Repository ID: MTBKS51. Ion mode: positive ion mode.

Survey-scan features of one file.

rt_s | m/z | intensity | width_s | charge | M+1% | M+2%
623 | 347.299 | 3.3e1 | 14 | - | - | -
624 | 158.004 | 9.6e1 | 64 | - | - | -
624 | 115.967 | 3.1e1 | 39 | - | - | -
625 | 111.985 | 3.4e1 | 21 | - | - | -
625 | 139.990 | 3.9e1 | 40 | - | - | -
627 | 297.247 | 3.7e1 | 7 | - | - | -
628 | 391.321 | 3.2e1 | 9 | - | - | -
629 | 149.957 | 5.2e1 | 10 | - | - | -
629 | 154.989 | 4.4e1 | 4 | - | - | -
630 | 341.272 | 3.1e1 | 5 | - | - | -
632 | 381.268 | 3.8e1 | 14 | - | - | -
633 | 141.961 | 7.0e1 | 70 | - | - | -
634 | 149.955 | 4.3e1 | 12 | - | - | -
635 | 184.988 | 3.4e1 | 8 | - | - | -
636 | 390.322 | 6.6e1 | 8 | - | - | -
637 | 354.286 | 5.4e1 | 20 | - | - | -
637 | 139.987 | 4.9e1 | 9 | - | - | -
638 | 110.019 | 6.2e1 | 324 | - | - | -
638 | 184.984 | 5.0e1 | 16 | - | - | -
639 | 154.991 | 4.7e1 | 10 | - | - | -
646 | 354.290 | 5.5e1 | 4 | - | - | -
649 | 100.510 | 3.3e1 | 80 | - | - | -
649 | 139.990 | 4.8e1 | 31 | - | - | -
650 | 368.304 | 3.5e1 | 4 | - | - | -
650 | 154.994 | 3.5e1 | 3 | - | - | -
651 | 354.288 | 5.2e1 | 3 | - | - | -
652 | 151.954 | 3.3e1 | 7 | - | - | -
653 | 186.960 | 8.7e1 | 56 | - | - | -
653 | 111.984 | 3.2e1 | 10 | - | - | -
654 | 130.970 | 6.4e1 | 6 | - | - | -
656 | 149.957 | 4.9e1 | 13 | - | - | -
657 | 115.968 | 3.4e1 | 9 | - | - | -
661 | 139.992 | 4.4e1 | 5 | - | - | -
661 | 154.993 | 3.8e1 | 6 | - | - | -
662 | 184.988 | 4.7e1 | 17 | - | - | -
663 | 154.989 | 4.3e1 | 19 | - | - | -
665 | 182.979 | 4.1e1 | 6 | - | - | -
666 | 111.983 | 3.1e1 | 7 | - | - | -
670 | 149.954 | 4.5e1 | 10 | - | - | -
670 | 149.957 | 4.7e1 | 12 | - | - | -
